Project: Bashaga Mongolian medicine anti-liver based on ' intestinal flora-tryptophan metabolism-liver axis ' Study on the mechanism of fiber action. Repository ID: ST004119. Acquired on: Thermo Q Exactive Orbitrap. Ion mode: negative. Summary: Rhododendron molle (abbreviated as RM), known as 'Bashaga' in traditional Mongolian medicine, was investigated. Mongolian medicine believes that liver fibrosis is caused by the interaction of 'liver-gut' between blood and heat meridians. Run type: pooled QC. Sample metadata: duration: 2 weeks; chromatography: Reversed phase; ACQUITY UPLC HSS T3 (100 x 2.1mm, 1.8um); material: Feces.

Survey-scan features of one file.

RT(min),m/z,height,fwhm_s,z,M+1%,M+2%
12.29,249.892,3.1e5,53,-,-,-
12.29,102.931,2.8e5,47,-,-,-
12.29,216.880,2.6e5,9,-,-,-
12.29,186.905,2.4e5,36,-,-,-
12.29,148.969,2.2e5,49,-,-,-
12.29,356.047,2.1e5,8,-,-,-
12.29,593.478,2.0e5,23,-,-,-
12.29,193.086,2.0e5,9,-,-,-
12.29,328.052,1.6e5,9,-,-,-
12.29,235.843,1.6e5,26,-,-,-
12.29,228.904,1.6e5,11,-,-,-
12.29,247.899,1.5e5,51,-,-,-
12.29,221.082,1.5e5,9,-,-,-
12.29,218.876,1.5e5,15,-,-,-
12.29,188.903,1.4e5,34,-,-,-
12.29,605.478,1.4e5,36,-,-,-
12.29,199.901,1.4e5,43,-,-,-
12.29,146.959,1.3e5,30,-,-,-
12.29,198.904,1.2e5,47,-,-,-
12.29,996.740,1.1e5,28,-,-,-
12.29,144.019,1.0e5,30,-,-,-
12.29,140.024,1.0e5,30,-,-,-
12.29,132.867,9.1e4,13,-,-,-
12.29,346.930,8.6e4,13,-,-,-
12.29,240.902,8.2e4,13,-,-,-
12.29,165.916,8.2e4,11,-,-,-
12.29,136.969,7.7e4,11,-,-,-
12.29,668.474,7.7e4,34,-,-,-
12.29,211.026,7.5e4,30,-,-,-
12.29,166.022,7.3e4,9,-,-,-
12.29,328.830,6.8e4,34,-,-,-
12.29,236.979,6.8e4,11,-,-,-
12.29,161.884,5.3e4,13,-,-,-
12.29,275.904,4.0e4,26,-,-,-
12.29,147.969,3.3e4,34,-,-,-
12.33,421.227,4.9e5,17,1,20,-
12.33,327.290,4.3e5,6,-,-,-
12.33,196.026,2.0e5,28,-,-,-
12.33,184.914,1.7e5,8,-,-,-
12.33,115.915,1.4e5,24,-,-,-
12.33,121.998,1.4e5,39,-,-,-
12.33,253.144,1.3e5,34,-,-,-
12.33,116.024,1.3e5,28,-,-,-
12.33,136.025,1.3e5,8,-,-,-
12.33,233.154,1.2e5,11,-,-,-
12.33,511.051,1.2e5,8,-,-,-
12.33,117.018,1.1e5,11,-,-,-
12.33,147.962,1.0e5,60,-,-,-
12.33,519.242,9.9e4,17,-,-,-
12.33,149.009,8.7e4,17,-,-,-
12.33,505.299,8.5e4,23,-,-,-
12.33,506.204,8.3e4,6,-,-,-
12.33,109.003,7.4e4,17,-,-,-
12.33,202.928,7.2e4,13,-,-,-
12.33,173.925,7.0e4,11,-,-,-
12.33,109.998,7.0e4,30,-,-,-
12.33,204.931,6.9e4,6,-,-,-
12.33,232.881,4.5e4,19,-,-,-
12.33,146.918,3.9e4,36,-,-,-
12.33,171.910,3.8e4,36,-,-,-
12.33,622.850,3.7e4,38,-,-,-
12.33,136.014,3.4e4,13,-,-,-
12.33,180.989,3.4e4,43,-,-,-
12.36,142.923,1.9e5,32,-,-,-
12.36,141.020,1.4e5,39,-,-,-
12.36,303.884,1.2e5,26,-,-,-
12.36,139.928,9.5e4,23,-,-,-
12.36,146.035,7.1e4,36,-,-,-
12.36,237.839,5.4e4,21,-,-,-
12.36,161.939,5.3e4,17,-,-,-
12.36,243.995,3.3e4,30,-,-,-
12.40,161.009,4.7e5,39,-,-,-
12.40,384.909,3.3e5,73,-,-,-
12.40,246.895,2.8e5,56,-,-,-
12.40,169.015,2.5e5,41,-,-,-
12.40,132.019,1.4e5,34,-,-,-
12.40,121.003,1.3e5,15,-,-,-
12.40,199.025,1.1e5,36,-,-,-
12.43,132.899,4.1e5,45,-,-,-
12.43,159.918,3.0e5,38,-,-,-
12.43,469.886,2.9e5,68,-,-,-
12.43,197.906,2.7e5,53,-,-,-
12.43,554.863,2.4e5,62,-,-,-
12.43,911.763,1.9e5,62,-,-,-
12.43,365.902,1.8e5,77,-,-,-
12.43,218.906,1.7e5,39,-,-,-
12.43,639.841,1.7e5,45,-,-,-
12.43,468.167,1.6e5,6,-,-,-
12.43,163.911,1.5e5,32,-,-,-
12.43,249.919,1.5e5,38,-,-,-
12.43,552.898,1.4e5,13,-,-,-
12.43,245.889,1.3e5,53,-,-,-
12.43,724.818,9.8e4,15,-,-,-
12.43,118.003,9.6e4,17,-,-,-
12.43,606.481,7.8e4,34,-,-,-
12.43,582.946,7.3e4,9,-,-,-
12.43,672.805,7.1e4,39,-,-,-
12.43,362.714,6.1e4,6,-,-,-
12.43,463.134,5.9e4,11,-,-,-
12.43,114.008,3.7e4,23,-,-,-
12.43,164.009,3.4e4,34,-,-,-
12.43,124.954,3.3e4,30,-,-,-
12.47,177.908,1.2e5,17,-,-,-
12.47,150.990,8.5e4,26,-,-,-
12.47,145.918,7.6e4,28,-,-,-
12.47,236.851,5.9e4,23,-,-,-
12.47,233.947,5.2e4,49,-,-,-
12.50,165.934,3.4e5,32,-,-,-
12.50,115.915,2.2e5,32,-,-,-
12.50,809.795,5.6e4,32,-,-,-
12.50,180.890,5.4e4,45,-,-,-
12.50,166.934,4.5e4,28,-,-,-
12.54,409.205,2.4e5,8,-,-,-
12.54,326.834,1.6e5,30,-,-,-
12.54,138.889,8.4e4,30,-,-,-
12.54,537.873,8.0e4,19,-,-,-
12.54,450.880,7.6e4,64,-,-,-
12.57,146.959,8.6e4,21,-,-,-
12.61,157.900,8.2e4,13,-,-,-
12.61,150.889,6.8e4,9,-,-,-
12.65,218.824,1.0e5,15,-,-,-
12.65,570.811,6.0e4,15,-,-,-
12.68,399.856,6.2e5,28,1,13,-
12.68,511.273,1.3e5,19,-,-,-
12.68,541.816,1.0e5,34,-,-,-
12.68,663.722,5.0e4,21,-,-,-
12.72,484.834,5.8e5,30,1,16,-
12.72,217.900,3.7e5,45,-,-,-
12.72,236.817,3.3e5,32,-,-,-
12.72,654.788,2.7e5,32,-,-,-
12.72,235.820,2.4e5,32,-,-,-
12.72,739.765,1.7e5,28,-,-,-
12.72,186.910,1.5e5,39,-,-,-
12.72,737.723,1.2e5,17,-,-,-
12.72,824.744,1.2e5,21,-,-,-
12.72,232.825,1.2e5,19,-,-,-
12.72,261.839,1.1e5,11,-,-,-
12.72,909.721,8.3e4,19,-,-,-
12.72,332.932,7.1e4,11,-,-,-
12.72,598.917,6.0e4,9,-,-,-
12.72,200.954,5.5e4,34,-,-,-
12.72,218.901,5.1e4,19,-,-,-
12.75,569.811,4.3e5,28,-,-,-
12.75,666.059,3.4e5,6,-,-,-
12.75,423.257,1.7e5,19,1,18,-
12.75,200.885,1.5e5,21,-,-,-
12.75,822.700,1.1e5,9,-,-,-
12.75,593.478,7.1e4,11,-,-,-
12.75,748.698,4.8e4,15,-,-,-
12.75,351.962,4.7e4,17,-,-,-
12.79,198.864,5.7e5,30,-,-,-
12.79,202.857,3.1e5,28,-,-,-
12.79,199.850,2.1e5,34,-,-,-
12.79,244.848,1.8e5,24,-,-,-
12.79,115.952,1.0e5,11,-,-,-
12.79,200.854,7.5e4,17,-,-,-
12.79,100.925,5.0e4,17,-,-,-
12.82,100.960,3.4e5,21,-,-,-
12.82,567.769,1.6e5,21,-,-,-
12.82,652.746,1.4e5,21,-,-,-
12.82,253.794,1.2e5,13,-,-,-
12.82,130.928,1.0e5,45,-,-,-
12.82,183.916,9.1e4,17,-,-,-
12.82,399.701,8.6e4,11,-,-,-
12.82,228.853,8.3e4,17,-,-,-
12.82,255.791,8.0e4,11,-,-,-
12.82,215.846,6.1e4,13,-,-,-
12.86,230.901,2.8e5,34,1,20,-
12.86,133.922,2.2e5,45,-,-,-
12.86,482.791,2.0e5,21,1,14,-
12.86,467.843,1.8e5,13,-,-,-
12.86,115.886,1.1e5,24,-,-,-
12.86,452.896,1.1e5,19,-,-,-
12.86,339.200,1.0e5,17,-,-,-
12.86,297.965,1.0e5,64,-,-,-
12.86,552.897,9.5e4,17,-,-,-
12.86,220.846,8.6e4,17,-,-,-
12.86,118.931,7.4e4,13,-,-,-
12.86,382.943,5.4e4,17,-,-,-
12.86,520.883,5.2e4,13,-,-,-
12.86,115.928,4.9e4,26,-,-,-
12.90,483.315,6.4e5,13,1,26,-
12.90,142.928,6.1e5,43,-,-,-
12.90,411.348,5.3e5,9,1,28,-
12.90,310.842,3.9e5,19,1,14,-
12.90,397.814,3.9e5,22,1,28,-
12.90,117.924,3.5e5,47,-,-,-
12.90,178.843,3.2e5,11,-,-,-
12.90,180.841,3.0e5,13,-,-,-
12.90,137.891,3.0e5,45,-,-,-
12.90,223.840,2.1e5,13,-,-,-
12.90,323.813,1.6e5,30,-,-,-
12.90,227.906,1.5e5,30,-,-,-
12.90,299.931,1.4e5,17,-,-,-
12.90,367.918,1.1e5,11,-,-,-
12.90,408.791,1.1e5,26,-,-,-
12.90,115.953,1.1e5,9,-,-,-
12.90,537.873,9.3e4,13,-,-,-
12.90,199.864,8.0e4,17,-,-,-
12.90,513.288,7.4e4,6,-,-,-
12.90,493.299,7.1e4,13,-,-,-
12.90,698.910,7.0e4,11,-,-,-
12.90,302.807,6.6e4,15,-,-,-
12.90,639.494,6.5e4,9,-,-,-
12.90,134.921,6.2e4,19,-,-,-
12.90,509.294,6.1e4,15,-,-,-
12.90,285.841,5.7e4,17,-,-,-
12.90,165.923,5.4e4,9,-,-,-
12.90,126.935,4.9e4,17,-,-,-
12.90,380.900,4.9e4,11,-,-,-
12.90,140.939,4.8e4,6,-,-,-
12.93,115.922,4.6e5,19,-,-,-
12.93,192.934,4.3e5,36,-,-,-
12.93,437.364,4.3e5,9,1,36,-
12.93,115.924,2.3e5,11,-,-,-
12.93,284.841,1.7e5,22,-,-,-
12.93,238.835,1.4e5,13,-,-,-
12.93,382.866,1.1e5,11,-,-,-
12.93,380.823,8.7e4,9,-,-,-
12.93,410.162,6.8e4,11,-,-,-
12.93,233.922,5.9e4,9,-,-,-
12.93,497.294,4.3e4,13,-,-,-
